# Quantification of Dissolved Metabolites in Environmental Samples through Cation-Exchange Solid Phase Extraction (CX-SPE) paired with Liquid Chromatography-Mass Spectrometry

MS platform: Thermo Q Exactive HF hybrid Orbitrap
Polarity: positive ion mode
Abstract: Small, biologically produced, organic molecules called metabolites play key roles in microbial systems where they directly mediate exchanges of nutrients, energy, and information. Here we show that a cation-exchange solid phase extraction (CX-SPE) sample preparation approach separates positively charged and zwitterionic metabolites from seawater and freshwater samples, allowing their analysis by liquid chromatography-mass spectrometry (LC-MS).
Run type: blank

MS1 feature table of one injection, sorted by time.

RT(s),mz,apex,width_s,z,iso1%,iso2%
329,615.121,8.3e4,22,1,27,-
329,192.945,7.3e4,20,-,-,-
329,292.015,5.2e4,162,-,-,-
329,98.985,3.9e4,102,-,-,-
329,277.922,3.9e4,19,-,-,-
329,680.995,3.8e4,19,-,-,-
329,158.081,3.2e4,76,-,-,-
329,700.098,3.2e4,19,-,-,-
329,114.067,3.2e4,32,-,-,-
329,189.020,3.0e4,96,-,-,-
329,493.327,3.0e4,11,-,-,-
329,475.297,2.6e4,125,-,-,-
329,412.992,2.2e4,5,-,-,-
329,427.109,2.2e4,6,-,-,-
329,283.166,2.2e4,15,-,-,-
329,573.987,2.2e4,6,-,-,-
329,244.064,2.1e4,6,-,-,-
329,103.956,2.0e4,17,-,-,-
329,195.076,2.0e4,18,-,-,-
329,197.128,1.6e4,8,-,-,-
330,339.346,1.1e5,238,-,-,-
330,489.010,7.6e4,19,-,-,-
330,269.035,7.5e4,222,-,-,-
330,144.077,5.1e4,26,-,-,-
330,223.977,5.1e4,133,-,-,-
330,123.941,5.0e4,19,-,-,-
330,335.029,4.4e4,18,-,-,-
330,336.326,4.3e4,113,-,-,-
330,273.147,2.7e4,21,-,-,-
330,247.166,2.6e4,105,-,-,-
330,212.165,2.5e4,18,-,-,-
330,152.071,2.2e4,18,-,-,-
330,161.096,2.2e4,58,-,-,-
330,202.108,2.1e4,19,-,-,-
330,141.114,2.0e4,41,-,-,-
330,224.128,2.0e4,12,-,-,-
330,84.045,2.0e4,22,-,-,-
330,238.108,2.0e4,6,-,-,-
330,416.215,2.0e4,16,-,-,-
330,277.199,4.3e4,132,-,-,-
330,97.065,2.4e4,156,-,-,-
330,219.113,2.4e4,31,-,-,-
330,362.900,2.3e4,16,-,-,-
330,134.090,2.2e4,13,-,-,-
330,114.055,2.0e4,12,-,-,-
330,385.197,2.0e4,12,-,-,-
330,220.169,2.0e4,9,-,-,-
330,105.070,1.9e4,9,-,-,-
330,148.112,1.7e4,6,-,-,-
330,163.087,1.7e4,8,-,-,-
331,181.102,5.8e4,15,-,-,-
331,381.239,3.2e4,43,-,-,-
331,216.033,2.7e4,35,-,-,-
331,246.134,2.5e4,100,-,-,-
332,202.087,5.4e4,41,-,-,-
332,401.248,4.9e4,157,-,-,-
332,198.186,2.7e4,142,-,-,-
332,168.066,2.5e4,40,-,-,-
332,184.133,2.2e4,23,-,-,-
332,172.133,2.1e4,40,-,-,-
332,138.055,1.8e4,7,-,-,-
333,105.045,1.3e5,46,-,-,-
333,166.086,7.8e4,34,-,-,-
333,120.081,6.6e4,18,-,-,-
333,143.154,4.4e4,79,-,-,-
333,371.229,2.7e4,43,-,-,-
333,329.171,2.4e4,12,-,-,-
334,182.045,2.8e4,11,-,-,-
334,314.180,2.5e4,49,-,-,-
334,91.042,2.2e4,25,-,-,-
334,464.993,2.1e4,8,-,-,-
334,213.160,2.1e4,91,-,-,-
334,252.123,1.8e4,5,-,-,-
334,141.102,1.8e4,18,-,-,-
335,154.086,2.3e4,19,-,-,-
335,258.243,2.2e4,24,-,-,-
335,111.081,1.9e4,9,-,-,-
336,328.202,2.1e4,19,-,-,-
336,225.033,2.1e4,6,-,-,-
336,210.058,2.0e4,5,-,-,-
336,182.190,1.7e4,10,-,-,-
336,524.216,1.5e4,7,-,-,-
337,135.097,7.8e4,18,-,-,-
337,550.710,1.8e4,10,-,-,-
337,61.068,1.7e4,10,-,-,-
337,370.234,1.6e4,7,-,-,-
338,261.160,2.2e4,22,-,-,-
338,436.342,1.6e4,10,-,-,-
339,275.104,1.8e4,14,-,-,-
339,108.056,1.6e4,4,-,-,-
340,109.102,2.4e4,79,-,-,-
340,512.504,2.3e4,53,-,-,-
340,194.129,2.2e4,20,-,-,-
340,406.041,2.1e4,13,-,-,-
340,234.185,2.0e4,7,-,-,-
340,352.260,1.9e4,8,-,-,-
341,128.131,1.2e5,14,-,-,-
341,315.218,2.7e4,99,-,-,-
341,536.165,2.2e4,9,-,-,-
341,82.053,1.9e4,9,-,-,-
341,252.940,1.9e4,17,-,-,-
341,217.107,1.7e4,17,-,-,-
342,127.125,2.9e4,14,-,-,-
342,151.092,2.2e4,18,-,-,-
342,340.123,2.1e4,13,-,-,-
342,182.154,2.0e4,11,-,-,-
342,210.185,1.9e4,9,-,-,-
343,113.084,2.0e4,13,-,-,-
343,406.204,2.0e4,13,-,-,-
343,88.051,1.9e4,26,-,-,-
343,308.197,1.9e4,69,-,-,-
343,164.118,1.6e4,6,-,-,-
343,197.128,1.5e4,7,-,-,-
344,153.066,3.3e4,69,-,-,-
344,209.013,2.2e4,13,-,-,-
345,88.022,1.7e4,9,-,-,-
346,410.375,2.0e4,14,-,-,-
347,136.051,3.6e4,18,-,-,-
347,244.264,2.4e4,50,-,-,-
347,245.113,2.1e4,16,-,-,-
347,149.060,1.5e4,6,-,-,-
348,152.107,2.5e4,26,-,-,-
348,224.092,2.4e4,56,-,-,-
348,398.265,2.0e4,18,-,-,-
348,157.134,2.0e4,9,-,-,-
348,324.077,1.5e4,5,-,-,-
349,225.123,1.7e4,8,-,-,-
349,82.066,1.5e4,14,-,-,-
350,474.145,3.1e4,27,-,-,-
350,211.108,2.0e4,26,-,-,-
350,210.059,1.8e4,7,-,-,-
350,61.068,1.6e4,5,-,-,-
350,240.142,1.6e4,13,-,-,-
351,540.535,2.1e4,39,-,-,-
351,181.170,1.7e4,8,-,-,-
352,84.045,1.9e4,6,-,-,-
352,105.074,1.8e4,16,-,-,-
352,524.217,1.8e4,9,-,-,-
353,126.078,3.0e4,46,-,-,-
353,78.956,2.3e4,36,-,-,-
353,175.098,2.1e4,25,-,-,-
353,185.129,1.8e4,13,-,-,-
353,73.066,1.8e4,17,-,-,-
354,421.234,2.8e4,232,-,-,-
354,680.481,2.7e4,74,-,-,-
354,445.667,2.7e4,25,-,-,-
354,223.108,2.7e4,45,-,-,-
354,505.120,2.1e4,27,-,-,-
354,288.207,2.1e4,20,-,-,-
354,112.062,1.7e4,9,-,-,-
354,536.166,1.6e4,12,-,-,-
354,406.189,1.6e4,7,-,-,-
355,154.123,2.6e4,18,-,-,-
355,146.118,2.6e4,54,-,-,-
355,205.097,2.4e4,18,-,-,-
355,297.049,1.8e4,15,-,-,-
355,194.129,1.7e4,9,-,-,-
355,283.166,1.7e4,8,-,-,-
355,164.093,1.7e4,9,-,-,-
356,165.139,1.8e4,16,-,-,-
357,218.175,3.3e4,35,-,-,-
357,354.337,2.2e4,6,-,-,-
357,335.159,2.0e4,6,-,-,-
357,406.204,1.8e4,8,-,-,-
357,371.327,1.8e4,17,-,-,-
357,135.044,1.7e4,16,-,-,-
358,411.261,2.9e4,274,-,-,-
358,127.050,2.7e4,65,-,-,-
358,148.112,2.2e4,23,-,-,-
358,388.254,1.7e4,16,-,-,-
359,345.181,3.3e4,293,-,-,-
359,255.207,2.1e4,86,-,-,-
359,180.113,1.8e4,45,-,-,-
360,451.117,2.8e4,15,-,-,-
360,212.165,2.3e4,45,-,-,-
360,252.138,2.2e4,26,-,-,-
360,209.013,2.2e4,10,-,-,-
360,261.121,2.1e4,27,-,-,-
360,252.940,2.0e4,9,-,-,-
360,141.102,1.9e4,16,-,-,-
360,430.020,1.9e4,8,-,-,-
360,153.077,1.8e4,11,-,-,-
360,352.321,1.6e4,8,-,-,-
361,132.102,1.3e5,30,-,-,-
361,302.244,5.6e4,267,-,-,-
361,163.050,3.2e4,20,-,-,-
361,182.154,2.0e4,17,-,-,-
361,164.082,1.9e4,7,-,-,-
361,244.154,1.9e4,8,-,-,-
361,227.783,1.8e4,12,-,-,-
361,234.186,1.7e4,12,-,-,-
361,82.946,1.6e4,21,-,-,-
361,370.186,1.5e4,9,-,-,-
362,82.053,2.0e4,25,-,-,-
362,381.239,1.7e4,12,-,-,-
363,257.152,1.0e5,27,-,-,-
363,224.092,2.4e4,43,-,-,-
363,240.233,2.4e4,13,-,-,-
363,108.056,2.2e4,19,-,-,-
363,258.243,2.0e4,7,-,-,-
363,344.228,1.9e4,34,-,-,-
363,218.211,1.9e4,43,-,-,-
364,245.981,7.5e4,14,-,-,-
364,280.170,2.7e4,27,-,-,-
364,318.123,2.2e4,10,-,-,-
364,297.192,2.2e4,41,-,-,-
364,235.108,1.9e4,26,-,-,-
365,457.069,4.2e4,12,-,-,-
365,314.180,1.8e4,12,-,-,-
365,135.044,1.7e4,5,-,-,-
365,115.095,1.6e4,8,-,-,-
365,435.087,2.8e4,12,-,-,-
365,73.066,2.0e4,6,-,-,-
365,138.055,1.8e4,29,-,-,-
365,197.129,1.7e4,9,-,-,-
366,398.126,2.5e4,35,-,-,-
366,237.123,2.4e4,24,-,-,-
366,209.129,2.3e4,57,-,-,-
366,152.071,2.0e4,9,-,-,-
366,150.113,1.9e4,9,-,-,-
366,202.108,1.7e4,10,-,-,-
367,105.045,1.2e5,9,-,-,-
367,121.029,2.5e4,249,-,-,-
367,339.265,2.3e4,15,-,-,-
367,261.160,2.3e4,38,-,-,-
367,132.056,2.0e4,9,-,-,-
367,145.097,1.8e4,7,-,-,-
367,329.171,1.7e4,26,-,-,-
367,170.100,1.6e4,11,-,-,-
367,210.185,1.5e4,8,-,-,-
368,187.079,5.7e4,37,-,-,-
368,146.081,2.0e4,6,-,-,-
368,227.184,1.9e4,39,-,-,-
368,297.049,1.8e4,23,-,-,-
368,82.049,1.6e4,10,-,-,-
368,119.086,1.5e4,10,-,-,-
369,151.033,2.2e4,56,-,-,-
369,286.201,2.1e4,9,-,-,-
369,141.114,2.0e4,11,-,-,-
369,410.375,1.9e4,10,-,-,-
369,214.180,1.9e4,8,-,-,-
369,182.081,1.9e4,12,-,-,-
369,289.176,1.7e4,15,-,-,-
369,363.192,1.7e4,15,-,-,-
370,184.133,1.8e4,18,-,-,-
371,231.106,4.4e4,34,-,-,-
371,371.229,2.8e4,56,-,-,-
371,258.243,2.0e4,20,-,-,-
371,67.030,1.9e4,22,-,-,-
371,398.265,1.7e4,9,-,-,-
371,191.129,1.7e4,9,-,-,-
371,164.093,1.7e4,10,-,-,-
371,194.129,1.7e4,9,-,-,-
371,258.169,1.6e4,8,-,-,-
372,222.113,8.8e4,35,-,-,-
372,382.201,2.3e4,23,-,-,-
372,316.176,1.9e4,8,-,-,-
373,328.202,2.1e4,7,-,-,-
373,354.337,2.0e4,9,-,-,-
373,165.139,1.8e4,6,-,-,-
373,199.049,1.7e4,17,-,-,-
373,225.123,1.7e4,10,-,-,-
373,412.993,1.6e4,7,-,-,-
374,144.928,2.6e4,75,-,-,-
374,216.124,2.0e4,24,-,-,-
375,114.067,2.7e4,31,-,-,-
375,139.076,2.5e4,92,-,-,-
375,84.045,2.0e4,40,-,-,-
375,337.184,1.7e4,6,-,-,-
375,164.118,1.6e4,13,-,-,-
376,189.020,2.4e4,22,-,-,-
376,344.228,1.8e4,10,-,-,-
377,105.045,1.1e5,6,-,-,-
377,352.048,3.3e4,16,-,-,-
377,150.092,2.2e4,89,-,-,-
378,195.027,7.6e4,28,-,-,-
378,140.959,3.2e4,24,-,-,-
378,234.185,2.0e4,17,-,-,-
378,228.033,1.8e4,6,-,-,-
378,240.123,1.7e4,10,-,-,-
379,132.056,2.3e4,5,-,-,-
379,475.298,2.1e4,16,-,-,-
379,255.207,2.0e4,15,-,-,-
379,279.160,1.7e4,15,-,-,-
380,102.067,2.6e4,25,-,-,-
380,335.159,1.9e4,9,-,-,-
380,261.122,1.8e4,15,-,-,-
380,301.203,1.5e4,8,-,-,-
381,188.032,3.8e4,18,-,-,-
381,105.034,1.9e4,9,-,-,-
382,96.056,5.4e4,18,-,-,-
382,123.056,3.7e4,82,-,-,-
382,144.081,2.6e4,9,-,-,-
382,209.013,1.9e4,9,-,-,-
382,194.129,1.8e4,6,-,-,-
382,163.123,1.7e4,9,-,-,-
382,663.454,1.6e4,7,-,-,-
382,240.233,1.6e4,7,-,-,-
383,185.165,6.3e4,36,-,-,-
383,112.062,4.1e4,17,-,-,-
383,120.056,2.7e4,28,-,-,-
383,123.081,2.5e4,205,-,-,-
383,397.398,2.1e4,26,-,-,-
383,108.081,2.0e4,26,-,-,-
383,242.285,1.8e4,16,-,-,-
383,105.070,1.8e4,10,-,-,-
383,148.039,2.7e4,24,-,-,-
383,275.104,1.9e4,8,-,-,-
383,324.077,1.5e4,10,-,-,-
384,84.081,3.0e4,72,-,-,-
384,185.129,2.0e4,8,-,-,-
384,173.071,1.7e4,15,-,-,-
384,406.189,1.7e4,9,-,-,-
385,420.121,8.7e4,129,-,-,-
385,312.276,4.6e4,120,-,-,-
385,280.170,2.6e4,8,-,-,-
385,108.045,2.3e4,9,-,-,-
385,220.170,2.2e4,26,-,-,-
385,318.301,2.1e4,59,-,-,-
385,148.112,1.9e4,7,-,-,-
385,252.123,1.8e4,7,-,-,-
386,105.045,1.3e5,22,-,-,-
386,166.050,5.3e4,23,-,-,-
386,170.100,2.0e4,8,-,-,-
386,258.169,2.0e4,5,-,-,-
387,442.275,5.1e4,131,-,-,-
387,91.095,4.0e4,33,-,-,-
387,403.234,3.2e4,74,-,-,-
387,406.204,2.6e4,36,-,-,-
387,398.126,2.5e4,31,-,-,-
387,149.060,2.3e4,37,-,-,-
387,207.124,2.2e4,30,-,-,-
387,227.778,2.0e4,8,-,-,-
387,235.108,2.0e4,34,-,-,-
387,314.018,1.7e4,10,-,-,-
387,261.152,1.6e4,6,-,-,-
388,211.108,3.0e4,31,-,-,-
388,180.160,2.8e4,291,-,-,-
388,191.129,1.8e4,17,-,-,-
388,316.176,1.6e4,9,-,-,-
389,216.124,2.2e4,7,-,-,-
389,216.096,2.0e4,9,-,-,-
390,229.126,2.0e4,7,-,-,-
390,244.264,2.0e4,8,-,-,-
391,178.086,3.6e4,74,-,-,-
391,101.035,2.5e4,13,-,-,-
391,226.046,2.3e4,18,-,-,-
391,164.107,2.1e4,72,-,-,-
391,366.211,2.1e4,25,-,-,-
391,222.076,2.1e4,24,-,-,-
391,297.160,1.7e4,9,-,-,-
391,176.118,1.7e4,9,-,-,-
392,143.118,2.6e4,149,-,-,-
392,94.053,2.2e4,45,-,-,-
392,319.055,2.2e4,21,-,-,-
392,135.044,2.2e4,34,-,-,-
392,217.107,2.1e4,31,-,-,-
392,106.066,1.9e4,19,-,-,-
392,317.171,1.5e4,6,-,-,-
393,212.033,1.1e5,78,-,-,-
393,175.017,4.5e4,9,-,-,-
393,136.051,3.4e4,12,-,-,-
393,243.105,2.8e4,38,-,-,-
393,167.118,2.3e4,81,-,-,-
393,154.086,2.1e4,42,-,-,-
393,91.042,1.8e4,20,-,-,-
394,339.264,1.9e4,11,-,-,-
394,277.155,1.8e4,11,-,-,-
395,80.949,4.6e4,78,-,-,-
395,188.128,3.0e4,58,-,-,-
395,512.504,2.1e4,21,-,-,-
395,212.165,2.0e4,9,-,-,-
395,158.097,1.9e4,7,-,-,-
396,237.095,2.9e4,35,-,-,-
396,335.159,2.1e4,16,-,-,-
396,138.055,1.9e4,30,-,-,-
396,194.129,1.8e4,17,-,-,-
397,132.056,2.2e4,21,-,-,-
397,421.233,2.1e4,19,-,-,-
397,98.061,1.9e4,37,-,-,-
398,246.134,1.9e4,9,-,-,-
398,240.123,1.9e4,16,-,-,-
398,192.123,1.8e4,7,-,-,-
399,503.124,8.0e4,41,1,27,-
399,193.095,5.8e4,39,-,-,-
399,358.163,4.3e4,77,-,-,-
399,474.145,3.8e4,26,-,-,-
399,340.123,3.5e4,17,-,-,-
399,246.145,2.3e4,10,-,-,-
399,170.093,1.9e4,10,-,-,-
399,564.259,1.8e4,8,-,-,-
400,256.059,5.9e4,76,-,-,-
400,467.147,4.7e4,22,-,-,-
400,394.190,4.3e4,20,-,-,-
400,475.144,2.8e4,17,-,-,-
400,126.055,2.3e4,35,-,-,-
400,139.098,1.9e4,11,-,-,-
400,210.059,1.7e4,16,-,-,-
400,252.123,1.7e4,8,-,-,-
400,188.071,4.5e4,21,-,-,-
